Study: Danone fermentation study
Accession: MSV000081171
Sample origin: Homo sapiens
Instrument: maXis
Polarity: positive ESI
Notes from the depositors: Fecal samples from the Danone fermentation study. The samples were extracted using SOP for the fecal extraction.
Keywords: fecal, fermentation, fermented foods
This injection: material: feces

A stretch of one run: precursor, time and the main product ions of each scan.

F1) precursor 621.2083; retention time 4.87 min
1) 307.0935|999
2) 337.1046|365
3) 308.0995|118
4) 338.1066|61
5) 619.4332|47

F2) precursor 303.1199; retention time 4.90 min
1) 303.1222|999
2) 149.0573|153
3) 301.1420|128
4) 231.2200|95
5) 301.1830|95
6) 169.0874|93
7) 256.1717|93
8) 259.0968|90
9) 264.1276|83
10) 163.0238|80
11) 123.1096|78
12) 173.1148|78
13) 199.0791|75
14) 230.0909|70
15) 153.0909|68
16) 288.1523|68
17) 116.0823|65
18) 225.8193|65

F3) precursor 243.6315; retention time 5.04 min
1) 199.1534|999
2) 232.1164|999
3) 180.0233|749
4) 110.0854|624
5) 171.0755|607
6) 241.1217|589
7) 105.0638|517
8) 201.1231|517
9) 113.9628|500
10) 126.9642|482
11) 83.0851|464
12) 173.0656|464
13) 85.0941|446
14) 200.1541|446
15) 232.0785|446
16) 232.2550|446
17) 131.9716|428
18) 155.0010|428

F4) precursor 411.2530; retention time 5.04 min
1) 411.2509|999
2) 355.2581|21
3) 395.2952|19
4) 409.2432|15
5) 409.2013|12
6) 374.2771|12
7) 400.2492|10
8) 286.1671|10
9) 409.3037|10
10) 133.0983|9
11) 135.0850|9
12) 110.1029|8
13) 356.2670|8
14) 142.0773|8
15) 184.0708|7
16) 367.1798|7
17) 394.2824|7
18) 141.0923|7

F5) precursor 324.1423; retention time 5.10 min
1) 324.1446|999
2) 277.1395|654
3) 155.0327|290
4) 123.1125|202
5) 95.0862|190
6) 278.1456|104
7) 165.1335|100
8) 136.0477|93
9) 294.1394|93
10) 199.1110|88
11) 307.1617|83
12) 177.1236|81
13) 215.0320|79
14) 236.1115|74
15) 279.1255|74
16) 302.1720|74
17) 322.2617|72
18) 322.2963|70

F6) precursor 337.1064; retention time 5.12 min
1) 337.1064|999
2) 335.2212|157
3) 335.1872|19
4) 95.0853|10
5) 215.0237|9
6) 328.1862|8
7) 294.2439|8
8) 245.1460|7
9) 117.0000|7
10) 184.1239|7
11) 248.0852|7
12) 162.1253|7
13) 150.0617|6
14) 319.1708|6

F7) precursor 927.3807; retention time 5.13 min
1) 927.3816|999
2) 867.3618|158
3) 923.0053|130
4) 627.2781|88
5) 868.3709|83
6) 747.3203|75
7) 507.2334|71
8) 807.3420|61
9) 808.3396|50
10) 247.1487|49
11) 924.0131|47
12) 869.3535|43
13) 305.1947|42
14) 366.2145|37
15) 169.0964|36
16) 447.2097|36
17) 567.2493|34
18) 121.1030|28

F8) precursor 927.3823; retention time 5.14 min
1) 927.3807|999
2) 867.3610|208
3) 923.0155|189
4) 807.3401|99
5) 868.3635|83
6) 924.0142|64
7) 131.0869|63
8) 747.3214|58
9) 687.2961|57
10) 627.2769|49
11) 808.3591|45
12) 869.3625|45
13) 567.2538|44
14) 195.1212|40
15) 366.2086|39
16) 365.2104|35
17) 165.0893|32
18) 306.1984|30

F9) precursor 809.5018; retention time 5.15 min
1) 809.5037|999
2) 453.1881|142
3) 805.5457|51
4) 806.5692|43
5) 337.1026|34
6) 381.1281|34
7) 807.5872|31
8) 327.2688|23
9) 389.2735|22
10) 546.2332|22
11) 454.1883|21
12) 177.0516|19
13) 408.1695|19
14) 232.1412|18
15) 807.3373|18
16) 316.1434|18
17) 584.8054|18
18) 383.3005|17

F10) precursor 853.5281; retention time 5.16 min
1) 853.5287|999
2) 850.5750|49
3) 356.2616|33
4) 851.4511|31
5) 309.2575|30
6) 549.3420|25
7) 461.3795|24
8) 429.1784|23
9) 609.8732|23
10) 310.2617|23
11) 419.0117|23
12) 357.1737|22
13) 418.3079|19
14) 663.2999|19
15) 189.1001|19
16) 335.2198|19
17) 471.1534|19
18) 488.0332|19

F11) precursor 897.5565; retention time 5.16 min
1) 897.5537|999
2) 893.5989|55
3) 310.2648|32
4) 894.5964|32
5) 309.2580|25
6) 212.1582|23
7) 895.5483|22
8) 895.6035|22
9) 890.3752|21
10) 355.2798|20
11) 400.2948|18
12) 567.7258|18
13) 83.0535|18
14) 142.0217|17
15) 128.1061|17
16) 149.0662|17
17) 353.2081|17
18) 461.2710|16

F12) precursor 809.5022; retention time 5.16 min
1) 809.5072|999
2) 807.3379|209
3) 453.1953|181
4) 805.5209|106
5) 807.4600|106
6) 806.5491|87
7) 380.0998|80
8) 297.2478|72
9) 517.6609|69
10) 499.2365|67
11) 644.3384|65
12) 807.5059|65
13) 317.0617|64
14) 473.4539|64
15) 383.2976|61
16) 454.1913|61
17) 686.3831|61
18) 493.3817|59

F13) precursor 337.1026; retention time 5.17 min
1) 337.1053|999
2) 335.2196|101
3) 335.0983|7
4) 319.2173|6
5) 329.1915|5
6) 145.0862|5
7) 327.2101|5

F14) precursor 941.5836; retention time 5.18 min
1) 941.5827|999
2) 937.6304|90
3) 938.6175|63
4) 125.0627|56
5) 754.7044|53
6) 939.6536|50
7) 469.2779|47
8) 133.0861|45
9) 365.1322|45
10) 451.0489|44
11) 926.6459|43
12) 400.2976|41
13) 451.1824|41
14) 551.3108|41
15) 83.0481|40
16) 569.3063|40
17) 167.0878|39
18) 533.2194|38

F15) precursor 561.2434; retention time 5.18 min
1) 561.2402|999
2) 187.0549|192
3) 501.2195|166
4) 558.3875|160
5) 381.1804|155
6) 559.3509|150
7) 559.2937|148
8) 253.1483|135
9) 321.1603|132
10) 441.2022|125
11) 502.2181|121
12) 442.2070|116
13) 303.1161|110
14) 193.9604|100
15) 337.0930|98
16) 399.3157|91
17) 503.2836|91
18) 245.1585|87

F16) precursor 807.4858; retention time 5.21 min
1) 807.4872|999
2) 803.5410|58
3) 747.3094|34
4) 335.2254|27
5) 604.8492|26
6) 803.5937|26
7) 416.3019|25
8) 457.2685|24
9) 191.1099|23
10) 559.1984|21
11) 119.0870|21
12) 805.3383|21
13) 97.0651|20
14) 415.2789|20
15) 786.5073|19
16) 805.4772|19
17) 81.0652|19
18) 203.1021|19

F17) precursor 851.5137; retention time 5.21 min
1) 851.5109|999
2) 416.2933|40
3) 848.5566|37
4) 417.2943|31
5) 847.5566|30
6) 214.1689|25
7) 807.9982|23
8) 415.2914|20
9) 325.2397|19
10) 463.2546|19
11) 844.5041|18
12) 436.1952|17
13) 192.1062|17
14) 796.3547|17
15) 849.5696|17
16) 367.2330|16
17) 381.1379|16
18) 227.1054|16

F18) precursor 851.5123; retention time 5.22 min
1) 851.5114|999
2) 808.0131|83
3) 417.2963|51
4) 847.5643|49
5) 848.5594|42
6) 415.2841|37
7) 255.2108|27
8) 482.2918|27
9) 485.2923|24
10) 283.1761|24
11) 597.0076|24
12) 579.1280|23
13) 401.9117|23
14) 649.6788|23
15) 416.2775|22
16) 550.3456|22
17) 629.5291|22
18) 229.0783|21

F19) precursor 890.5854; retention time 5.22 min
1) 890.5800|999
2) 415.2845|724
3) 325.2516|472
4) 416.2963|395
5) 326.2597|213
6) 209.1235|194
7) 133.0854|188
8) 183.1203|173
9) 213.1587|166
10) 191.1064|163
11) 267.1575|151
12) 253.1221|148
13) 335.1027|130
14) 480.3582|130
15) 578.3129|120
16) 199.1510|117
17) 356.6961|117
18) 573.2247|117

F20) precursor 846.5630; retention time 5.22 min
1) 846.5593|999
2) 415.2789|991
3) 325.2538|408
4) 177.1122|337
5) 416.2957|329
6) 842.3774|237
7) 311.1228|233
8) 321.2191|216
9) 221.1328|208
10) 381.1353|196
11) 725.3347|196
12) 808.0101|183
13) 829.5494|183
14) 843.3790|183
15) 321.1915|179
16) 354.2292|179
17) 265.1512|171
18) 329.2478|171

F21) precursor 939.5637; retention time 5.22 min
1) 939.5669|999
2) 416.2924|77
3) 325.2552|48
4) 337.1129|46
5) 553.3374|42
6) 415.2843|41
7) 382.1334|40
8) 935.6373|37
9) 313.1405|36
10) 935.5922|35
11) 253.1205|33
12) 561.2703|33
13) 438.0063|32
14) 105.0433|30
15) 500.2162|30
16) 684.0220|30
17) 125.1068|29
18) 128.0350|29

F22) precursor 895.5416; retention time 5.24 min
1) 895.5353|999
2) 357.2835|378
3) 892.5291|188
4) 501.3159|182
5) 754.3239|182
6) 504.3394|173
7) 416.2892|152
8) 499.3134|146
9) 723.2043|146
10) 593.3056|144
11) 123.0795|141
12) 481.3346|135
13) 505.3409|132
14) 434.1936|120
15) 893.6071|120
16) 157.0562|117
17) 163.0751|117
18) 621.3450|117

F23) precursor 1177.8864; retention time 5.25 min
1) 357.2794|999
2) 785.5932|423
3) 358.2830|253
4) 786.5959|221
5) 375.2902|130
6) 787.6002|61
7) 339.2687|57

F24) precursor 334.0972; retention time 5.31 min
1) 149.0597|999
2) 334.0966|249
3) 150.0632|145
4) 105.0330|118

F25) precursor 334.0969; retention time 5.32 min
1) 149.0598|999
2) 334.0970|279
3) 105.0332|130
4) 150.0630|128

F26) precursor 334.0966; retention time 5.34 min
1) 149.0595|999
2) 334.0977|280
3) 150.0632|132
4) 105.0332|87

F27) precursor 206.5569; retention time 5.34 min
1) 105.0329|999
2) 204.0530|260
3) 197.0124|235
4) 106.0370|199
5) 165.1129|177
6) 195.0507|143
7) 150.9802|139
8) 179.0023|133
9) 77.0370|98
10) 160.9938|75
11) 149.0639|71
12) 149.0896|62
13) 153.9932|58
14) 186.0419|58
15) 195.0166|58
16) 124.0861|50
17) 156.1395|50
18) 116.9946|48

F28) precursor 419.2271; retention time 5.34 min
1) 187.0236|999
2) 215.0192|963
3) 149.0604|915
4) 169.0119|753
5) 271.0780|685
6) 159.0259|559
7) 141.0163|513
8) 123.0064|420
9) 299.1456|279
10) 243.0910|218
11) 401.3356|199
12) 345.1563|145
13) 205.0360|136
14) 262.0857|134
15) 188.0266|131
16) 327.1446|128
17) 358.2692|126
18) 365.3215|117

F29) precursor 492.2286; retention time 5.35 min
1) 334.0970|999
2) 149.0604|214
3) 335.0999|119
4) 105.0325|106
5) 475.1055|96
6) 197.0120|82
7) 215.0219|59
8) 179.0027|44

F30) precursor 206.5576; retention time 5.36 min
1) 105.0332|999
2) 204.0541|250
3) 195.0524|199
4) 179.0034|169
5) 150.9833|156
6) 160.9940|147
7) 106.0360|113
8) 165.1152|111
9) 117.0006|90
10) 196.1157|77
11) 187.0966|70
12) 89.0593|60
13) 95.0526|60
14) 148.0837|55
15) 177.0416|49
16) 133.0698|47
17) 98.9741|45
18) 184.0449|45

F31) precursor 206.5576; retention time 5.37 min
1) 105.0333|999
2) 197.0110|391
3) 179.0038|163
4) 106.0355|148
5) 160.9913|113
6) 165.1051|83
7) 195.0530|82
8) 148.0848|80
9) 84.0423|61
10) 150.9875|61
11) 93.0700|54
12) 186.0515|54
13) 195.0180|54
14) 168.9880|52
15) 163.0522|49
16) 166.0942|43
17) 177.0004|42
18) 204.0522|40

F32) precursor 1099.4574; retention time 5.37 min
1) 1099.4572|999
2) 1039.4601|90
3) 799.3558|79
4) 979.4122|72
5) 1040.4352|58
6) 919.3901|55
7) 1095.5010|55
8) 357.2258|49
9) 739.3309|45
10) 477.2693|44
11) 181.0984|38
12) 980.4425|38
13) 859.3178|35
14) 417.2410|30
15) 192.0908|29
16) 537.2926|28
17) 1096.4810|28
18) 121.0638|26

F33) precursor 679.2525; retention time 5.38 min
1) 365.1360|999
2) 337.1051|502
3) 366.1401|196
4) 338.1088|79
5) 367.1449|55
6) 677.4539|50

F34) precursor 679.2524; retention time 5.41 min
1) 365.1359|999
2) 337.1050|424
3) 366.1377|252
4) 338.1114|129

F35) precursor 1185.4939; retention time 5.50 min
1) 1185.4943|999
2) 1125.4791|162
3) 1065.4430|95
4) 1126.4800|90
5) 1005.4305|71
6) 1066.4613|66
7) 885.3856|58
8) 945.4108|45
9) 1006.4489|42
10) 563.2947|40
11) 179.0838|33
12) 705.3354|31
13) 1181.5444|28
14) 443.2560|27
15) 209.1317|27
16) 503.2868|27
17) 247.1456|26
18) 946.4239|25

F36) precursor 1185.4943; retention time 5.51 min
1) 1185.4967|999
2) 1065.4521|61
3) 1126.4827|61
4) 1125.4778|50
5) 1066.4517|41
6) 945.4042|40
7) 1005.4260|39
8) 1127.4878|30
9) 1181.5370|28
10) 1006.4277|27
11) 623.3221|26
12) 705.3223|25
13) 261.1661|22
14) 181.1031|20
15) 1006.4684|20
16) 1067.4790|19
17) 563.2995|17
18) 885.3844|16

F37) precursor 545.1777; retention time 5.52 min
1) 337.1031|999
2) 545.1769|680
3) 338.1100|165
4) 233.0741|159
5) 149.0603|156
6) 337.2386|91
7) 543.3782|88
8) 543.1370|86
9) 529.3608|73
10) 165.0914|67
11) 542.3242|65
12) 361.2426|59
13) 409.3605|59
14) 513.3231|58
15) 543.3258|58
16) 343.2638|55
17) 227.8723|52
18) 203.0179|50

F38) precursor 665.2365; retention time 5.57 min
1) 351.1207|999
2) 337.1053|516
3) 352.1245|226
4) 338.1070|62

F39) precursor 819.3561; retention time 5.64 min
1) 819.3560|999
2) 759.3395|392
3) 183.1161|163
4) 817.4985|122
5) 149.0962|117
6) 639.3015|117
7) 337.1073|112
8) 231.0760|101
9) 251.1798|101
10) 305.1032|98
11) 625.4211|98
12) 377.2299|95
13) 400.2214|95
14) 449.2700|93
15) 681.2745|93
16) 760.3284|93
17) 281.0254|90
18) 509.3438|90

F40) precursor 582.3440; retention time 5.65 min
1) 582.3462|999
2) 133.0860|204
3) 579.3506|189
4) 579.3997|171
5) 195.0878|160
6) 177.1149|135
7) 188.1022|127
8) 580.3504|127
9) 441.2779|121
10) 564.3227|114
11) 89.0592|112
12) 242.2838|102
13) 95.0852|98
14) 149.0833|98
15) 337.1035|92
16) 163.0372|81
17) 312.1687|73
18) 349.2323|69

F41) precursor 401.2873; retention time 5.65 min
1) 401.2881|999
2) 399.3131|64
3) 399.2574|44
4) 147.0457|31
5) 381.3304|31
6) 184.0678|28
7) 119.0859|26
8) 309.2404|26
9) 158.0854|24
10) 229.0408|24
11) 371.0685|24
12) 135.0962|24
13) 147.1164|24
14) 269.1042|24
15) 162.0755|23
16) 249.1855|23
17) 381.1966|23
18) 399.0750|23

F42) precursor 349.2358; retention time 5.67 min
1) 349.2393|999
2) 113.0621|337
3) 149.0614|249
4) 333.2849|151
5) 302.1733|115
6) 89.0567|108
7) 318.1745|108
8) 191.0241|102
9) 237.8708|102
10) 347.6745|102
11) 284.1577|98
12) 315.0695|95
13) 83.1074|92
14) 119.0483|92
15) 293.2312|92
16) 207.1349|79
17) 209.0455|79
18) 229.2193|79

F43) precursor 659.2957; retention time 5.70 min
1) 345.1799|999
2) 337.1064|329
3) 346.1844|258
4) 338.1064|56
5) 343.2145|47

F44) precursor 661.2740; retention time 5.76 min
1) 347.1595|999
2) 337.1043|591
3) 345.1803|168
4) 291.0977|159
5) 348.1661|120
6) 365.1386|62
7) 338.0998|57

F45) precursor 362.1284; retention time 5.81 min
1) 163.0753|999
2) 105.0331|254
3) 362.1287|168
4) 164.0788|116

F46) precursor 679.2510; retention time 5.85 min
1) 337.1045|999
2) 365.1363|560
3) 338.1083|206
4) 366.1402|125
5) 676.9028|40

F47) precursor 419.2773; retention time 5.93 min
1) 419.2741|999
2) 149.0591|397
3) 381.3103|230
4) 163.0771|209
5) 175.0796|199
6) 399.3304|153
7) 143.0862|127
8) 147.1189|115
9) 161.1344|98
10) 103.0548|82
11) 417.3369|82
12) 105.0351|79
13) 383.3322|79
14) 166.0895|75
15) 345.0460|73
16) 400.2417|73
17) 159.1197|71
18) 329.1581|71

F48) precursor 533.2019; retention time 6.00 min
1) 362.1288|999
2) 163.0757|249
3) 503.1390|160
4) 105.0329|122
5) 363.1323|113
6) 399.1126|105
7) 149.0598|63
8) 504.1433|50
9) 301.1091|46
10) 215.0228|45
11) 197.0126|43

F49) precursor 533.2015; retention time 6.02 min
1) 362.1284|999
2) 163.0754|165
3) 503.1382|157
4) 105.0329|107
5) 363.1311|102
6) 399.1111|86
7) 197.0128|47
8) 301.1110|46
9) 504.1440|45
10) 521.1476|40

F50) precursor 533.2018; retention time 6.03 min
1) 362.1284|999
2) 163.0757|164
3) 503.1371|136
4) 363.1315|110
5) 105.0334|87
6) 399.1120|75
7) 521.1508|53
8) 197.0123|49
9) 215.0236|43
10) 301.1110|42

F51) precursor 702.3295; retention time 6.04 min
1) 365.1368|999
2) 163.0757|383
3) 343.1545|108

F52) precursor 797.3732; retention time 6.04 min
1) 455.2256|999
2) 365.1363|472
3) 793.9823|326
4) 793.4703|226
5) 456.2299|217
6) 794.4813|136
7) 795.5331|74
8) 366.1378|65
9) 177.1137|57
10) 794.9847|57
11) 453.3172|52
12) 795.4800|45

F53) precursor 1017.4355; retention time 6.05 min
1) 675.2882|999
2) 676.2899|411
3) 1014.1010|324
4) 1013.6090|283
5) 1014.6146|182
6) 365.1363|151
7) 677.2885|137
8) 1015.1097|132
9) 553.2473|117
10) 1017.4445|86
11) 679.3602|74
12) 497.0838|69
13) 375.0401|68
14) 163.0761|63
15) 859.5212|55
16) 319.1931|53
17) 694.2981|51

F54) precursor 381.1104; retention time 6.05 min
1) 381.1101|999
2) 379.3348|229
3) 80.0515|132
4) 81.0692|129
5) 204.1879|116
6) 85.0981|113
7) 336.3346|113
8) 363.3289|110
9) 111.1172|106
10) 161.1289|106
11) 203.1083|97
12) 203.1565|97
13) 281.1837|97
14) 306.6665|97
15) 319.1875|93
16) 127.0757|90
17) 199.1512|90
18) 319.2687|90

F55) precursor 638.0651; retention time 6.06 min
1) 133.0855|999
2) 89.0587|797
3) 638.0605|567
4) 177.1126|478
5) 365.1336|390
6) 636.0602|278
7) 221.1396|266
8) 636.4137|251
9) 247.2063|241
10) 291.2369|239
11) 155.1013|217
12) 175.0986|212
13) 210.1177|209
14) 495.2591|203
15) 451.2271|195
16) 87.0426|179
17) 85.1001|178
18) 124.0795|167

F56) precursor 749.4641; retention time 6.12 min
1) 746.9727|999
2) 747.4734|768
3) 133.0859|290
4) 89.0589|204
5) 177.1121|178
6) 291.2322|140
7) 247.2073|118
8) 221.1393|116
9) 738.4567|94
10) 87.0431|79
11) 265.1667|75
12) 746.4412|59
13) 85.1003|56
14) 451.2319|55
15) 407.2038|53
16) 738.9606|53
17) 165.0895|51
18) 243.1511|47

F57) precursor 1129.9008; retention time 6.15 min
1) 359.2949|999
2) 753.6023|310
3) 360.2985|254
4) 754.6065|153
5) 341.2842|112
6) 735.5927|71
7) 323.2733|58
8) 195.1378|57
9) 755.6086|46
10) 149.1326|42
11) 249.1856|41

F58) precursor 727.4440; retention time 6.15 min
1) 727.4366|999
2) 724.9589|478
3) 725.4608|348
4) 133.0853|129
5) 89.0590|94
6) 177.1119|85
7) 716.4471|63
8) 247.2070|61
9) 291.2320|47
10) 716.9474|38
11) 243.1517|38
12) 221.1411|37
13) 724.4282|37
14) 121.0654|36
15) 87.0436|28
16) 85.0998|28
17) 265.1658|28
18) 407.2047|25

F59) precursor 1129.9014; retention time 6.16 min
1) 359.2951|999
2) 753.6025|467
3) 360.2983|244
4) 754.6066|243
5) 735.5936|108
6) 341.2846|103
7) 755.6091|65
8) 736.5965|56
9) 323.2737|43
10) 195.1383|42

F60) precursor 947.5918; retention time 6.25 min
1) 947.5923|999
2) 943.6455|106
3) 944.6409|50
4) 133.0852|24
5) 861.4877|22
6) 89.0586|19
7) 147.0807|17
8) 292.2359|17
9) 862.5065|15
10) 200.1034|15
11) 523.2688|13
12) 849.3752|12
13) 129.0691|12
14) 199.0976|12
15) 177.1185|12
16) 945.5651|11
17) 291.2265|10
18) 945.6793|10
